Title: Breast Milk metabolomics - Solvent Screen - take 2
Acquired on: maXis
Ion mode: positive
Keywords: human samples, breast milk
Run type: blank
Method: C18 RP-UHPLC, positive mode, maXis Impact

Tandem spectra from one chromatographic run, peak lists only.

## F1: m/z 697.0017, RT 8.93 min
strong (>30%): 694.5475 505.3540 447.2911 349.2617 291.2245 244.1678 204.1518 175.1363 133.0899 115.0731

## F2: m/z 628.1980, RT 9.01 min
strong (>30%): 356.0728 355.0743 299.0651 285.0130 225.0479 223.0650
medium (5-30%): 359.0310 357.0678 267.0022 207.0341

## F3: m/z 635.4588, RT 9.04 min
strong (>30%): 203.1306 87.0442
medium (5-30%): 417.2501 233.1774 215.1699 204.1315 155.0990 111.1216 88.0490 68.9111

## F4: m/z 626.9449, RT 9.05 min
strong (>30%): 371.1075 356.0696 355.0729 299.0675 286.0110 285.0113 223.0671 87.0452
medium (5-30%): 359.0329 225.0457

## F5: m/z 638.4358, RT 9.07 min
strong (>30%): 117.0908 87.0460
medium (5-30%): 573.3401 523.4717 475.2929 203.1296 200.1240 137.0095 109.0982 102.0705

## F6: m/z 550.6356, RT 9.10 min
strong (>30%): 550.6322
medium (5-30%): 548.4811 547.5063 523.5055 355.0699 319.0348 199.1808 119.0372 109.1007 101.0737

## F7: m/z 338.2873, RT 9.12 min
strong (>30%): 338.2891 134.0984
medium (5-30%): 267.1998 266.1902 256.2641 135.1051
weak (<5%): 283.2121 210.1695 106.0657 94.0695

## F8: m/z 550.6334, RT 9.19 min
strong (>30%): 550.6337
medium (5-30%): 544.5596 299.3502 177.1697 173.1888 161.0957 157.1263 144.0772 111.1328 89.0575

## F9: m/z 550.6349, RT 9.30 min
strong (>30%): 550.6313
medium (5-30%): 547.3055 463.3892 327.1995 282.2819 223.1281 199.1168 163.1564 133.0880 119.0874

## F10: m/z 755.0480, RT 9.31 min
strong (>30%): 679.4413 621.4257 563.3839 447.2939 389.2613 291.2216 175.1365 136.0623 117.0927 115.0773

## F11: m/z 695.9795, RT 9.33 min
strong (>30%): 203.1300 175.1350 117.0919 87.0451
medium (5-30%): 675.4583 261.1723 233.1762 200.1282 145.0885 99.0815

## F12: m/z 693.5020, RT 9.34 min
strong (>30%): 233.1766 203.1302 145.0882 117.0919 87.0456
medium (5-30%): 429.2854 417.2511 359.2110 175.1338 99.0844

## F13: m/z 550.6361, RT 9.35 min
strong (>30%): 550.6353
medium (5-30%): 493.1768 333.1031 298.3444 282.2857 280.2657 177.1124 133.0921 114.0587 103.0533

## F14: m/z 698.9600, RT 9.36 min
strong (>30%): 698.9580 87.0458
medium (5-30%): 676.4574 591.3814 341.1960 313.2192 261.1705 233.1822 203.1279 200.1208

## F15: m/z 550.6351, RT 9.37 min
strong (>30%): 550.6352
medium (5-30%): 511.1545 385.1912 362.1976 313.2965 312.1809 299.0897 282.2816 280.2640 133.0889

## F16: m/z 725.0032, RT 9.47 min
strong (>30%): 203.1326 87.0459
medium (5-30%): 704.4850 291.2202 261.1747 233.1791 204.1365 200.1253 175.1382 117.0926

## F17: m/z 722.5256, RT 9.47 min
strong (>30%): 233.1759 203.1321 117.0930 87.0461
medium (5-30%): 319.2093 261.1723 175.1367 157.1295 145.0884 88.0492

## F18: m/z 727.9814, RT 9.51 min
strong (>30%): 727.9819
medium (5-30%): 705.4673 704.4796 475.2889 457.2758 417.2567 359.2089 341.2058 203.1339 87.0472

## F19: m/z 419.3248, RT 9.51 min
strong (>30%): 149.0276
medium (5-30%): 398.4186 313.3184 310.2610 290.0636 251.1816 167.0323 164.1569 150.0286 112.0493

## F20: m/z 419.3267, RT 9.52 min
strong (>30%): 149.0277
medium (5-30%): 417.2149 318.1173 246.0800 215.1065 164.1172 150.0272 136.0704 123.1186 117.0756

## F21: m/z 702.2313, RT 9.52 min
strong (>30%): 371.1113 359.0376 357.0791 356.0787 355.0788 299.0707 285.0176 223.0706
medium (5-30%): 429.0978 224.0713

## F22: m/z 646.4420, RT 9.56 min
strong (>30%): 646.4448 157.1273 139.1588
medium (5-30%): 644.4608 592.3972 487.3171 429.2866 371.2506 177.1225 175.1486

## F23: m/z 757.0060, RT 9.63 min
strong (>30%): 757.0028 87.0460
medium (5-30%): 733.9864 591.3900 475.2916 417.2580 341.1974 203.1335 200.1254 145.0888

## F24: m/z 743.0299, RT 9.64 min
strong (>30%): 203.1355 117.0933 87.0463
medium (5-30%): 533.3431 281.2264 261.1799 131.0749 121.0352 118.0971 99.0827

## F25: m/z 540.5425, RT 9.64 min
strong (>30%): 540.5449 311.3007 256.2695
medium (5-30%): 312.3032 284.3012 284.2647 283.2710 282.2809 274.2777 257.2731

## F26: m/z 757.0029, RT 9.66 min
strong (>30%): 757.0035 87.0459
medium (5-30%): 734.0001 733.4976 649.4174 591.3824 533.3340 417.2518 261.1741 200.1317

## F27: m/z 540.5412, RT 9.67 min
strong (>30%): 540.5422 312.3039 311.2985 283.2675 257.2692 256.2671
medium (5-30%): 538.5884 313.3041 284.2990 282.2823

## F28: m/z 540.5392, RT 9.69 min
strong (>30%): 540.5377 499.2786 312.3080 311.2976 285.3081 284.2988 257.2708 256.2671
medium (5-30%): 500.2774 283.2693

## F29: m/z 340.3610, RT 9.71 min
strong (>30%): 340.3618
medium (5-30%): 240.2364 234.2960 170.1517 146.0718 117.0697 114.0947 102.0917 88.0940 88.0790

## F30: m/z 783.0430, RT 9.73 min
strong (>30%): 261.1741 233.1776 203.1296 145.0930 117.0922 87.0455
medium (5-30%): 417.2542 399.2429 175.1371 88.0493

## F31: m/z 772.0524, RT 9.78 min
strong (>30%): 203.1307 145.0916 99.0822 87.0450
medium (5-30%): 349.2634 261.1730 204.1362 175.1367 146.0911 117.0928

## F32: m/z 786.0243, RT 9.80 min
strong (>30%): 786.0201 87.0458
medium (5-30%): 762.5116 707.4557 533.3256 417.2505 261.1753 203.1318 200.1249 117.0966

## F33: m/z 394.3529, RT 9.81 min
strong (>30%): 394.3534
medium (5-30%): 134.0990
weak (<5%): 324.2697 323.2651 322.2588 135.1024

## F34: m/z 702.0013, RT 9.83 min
strong (>30%): 698.9571 215.1707 157.1252
medium (5-30%): 649.4147 429.2911 285.0134 233.1777 117.0913 115.0805 97.0625

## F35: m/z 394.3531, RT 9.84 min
strong (>30%): 394.3535
medium (5-30%): 134.0990
weak (<5%): 324.2685 323.2643 322.2574 135.1023 106.0662

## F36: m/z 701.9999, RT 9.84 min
strong (>30%): 698.9413 681.4642 157.1250 117.0913
medium (5-30%): 430.2872 215.1659 175.1328 158.1310 115.0760 99.0835

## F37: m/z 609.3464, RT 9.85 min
strong (>30%): 609.3467
medium (5-30%): 607.3369 464.3097 349.2515 211.0700 158.1323 109.1052 99.0804 87.0441 80.9494

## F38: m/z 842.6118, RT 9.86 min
strong (>30%): 680.4626 679.4728 621.4230 505.3505 331.2145 233.1745 186.1296 175.1352 117.0915 108.0880

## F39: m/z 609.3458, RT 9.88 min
strong (>30%): 609.3450
medium (5-30%): 607.4623 607.3297 470.3291 371.1649 207.1026 203.1224 183.9731 177.1362 140.9633

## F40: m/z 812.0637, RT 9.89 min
strong (>30%): 203.1302 117.0923 87.0448
medium (5-30%): 399.2383 319.2113 261.1732 233.1767 200.1228 175.1349 145.0892

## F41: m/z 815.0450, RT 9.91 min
strong (>30%): 815.0449 87.0459
medium (5-30%): 707.4614 475.2959 457.2704 341.1995 262.1761 203.1302 200.1245 88.0471

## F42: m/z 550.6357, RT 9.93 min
strong (>30%): 550.6357
medium (5-30%): 461.4135 436.1435 327.2039 177.1326 124.0317 109.0656 102.0667 95.0884 87.0470

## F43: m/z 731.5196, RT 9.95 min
strong (>30%): 686.4399 429.2900 331.2525 319.2130 273.2155 157.1254 117.0909 115.0786 100.0871 99.0851

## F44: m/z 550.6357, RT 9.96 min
strong (>30%): 550.6341
medium (5-30%): 404.0502 313.1718 298.3647 296.2686 283.2793 282.2898 227.2087 210.1856 89.0613

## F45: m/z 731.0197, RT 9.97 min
strong (>30%): 233.1787 157.1233 117.0934 115.0779 99.0818
medium (5-30%): 727.9974 273.2123 215.1691 175.1363 158.1265

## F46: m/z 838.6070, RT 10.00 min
strong (>30%): 203.1320 145.0870 117.0918 87.0450
medium (5-30%): 377.2571 319.2114 261.1707 233.1768 175.1378 157.1247

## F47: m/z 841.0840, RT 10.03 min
strong (>30%): 261.1741 203.1303 175.1374 117.0921 87.0456
medium (5-30%): 233.1783 229.1433 200.1249 157.1279 145.0867

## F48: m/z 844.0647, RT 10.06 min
strong (>30%): 844.0623
medium (5-30%): 475.3026 417.2479 359.2057 261.1744 233.1753 229.1476 203.1307 200.1234 87.0461

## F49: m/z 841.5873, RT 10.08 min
strong (>30%): 203.1296 87.0449
medium (5-30%): 533.3374 417.2502 261.1720 233.1779 200.1240 175.1371 145.0874 117.0936

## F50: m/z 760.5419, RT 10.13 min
strong (>30%): 233.1798 157.1238 117.0940 115.0752 99.0827
medium (5-30%): 429.2882 389.2945 291.2342 215.1620 175.1372

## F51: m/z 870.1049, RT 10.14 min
strong (>30%): 229.1471 203.1306 117.0918 87.0452
medium (5-30%): 417.2581 341.1976 261.1747 204.1351 200.1275 175.1357

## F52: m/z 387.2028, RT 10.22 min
strong (>30%): 387.2017 385.2597
medium (5-30%): 385.2980 385.1868 341.1987 283.2693 283.1622 279.0659 217.1259 208.1141

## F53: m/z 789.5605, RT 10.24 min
strong (>30%): 215.1687 175.1399 157.1258 117.0914 115.0781
medium (5-30%): 787.0429 768.5152 429.2885 177.1215 101.0991

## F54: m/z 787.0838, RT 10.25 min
strong (>30%): 785.5158 157.1252 117.0928 115.0786
medium (5-30%): 429.2855 371.2432 273.2087 233.1775 215.1681 133.0896

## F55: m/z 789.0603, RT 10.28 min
strong (>30%): 786.0069 233.1781 215.1672 206.1466 157.1247 115.0745 99.0814
medium (5-30%): 429.3008 175.1316 159.1412

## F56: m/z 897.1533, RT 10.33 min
strong (>30%): 261.1755 233.1799 203.1313 145.0881 117.0933 115.0780 87.0462
medium (5-30%): 319.2146 200.1256 175.1342

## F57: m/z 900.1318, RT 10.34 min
strong (>30%): 261.1771 203.1317 200.1233 88.0470 87.0463
medium (5-30%): 897.6713 649.4141 233.1786 229.1441 117.0943

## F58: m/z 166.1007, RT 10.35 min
strong (>30%): 124.0893
medium (5-30%): 166.1000 125.0940 108.0798 107.0626 84.0843
weak (<5%): 135.1133 125.8653 121.0327 83.0583

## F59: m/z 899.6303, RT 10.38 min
strong (>30%): 341.1940 261.1741 233.1769 203.1287 200.1259 175.1361 157.1256 145.0867 117.0928 87.0479

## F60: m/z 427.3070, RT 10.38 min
strong (>30%): 427.3091
medium (5-30%): 384.2985 343.1412 336.9678 324.3272 323.1612 322.0507 225.0746 123.0290 121.0306
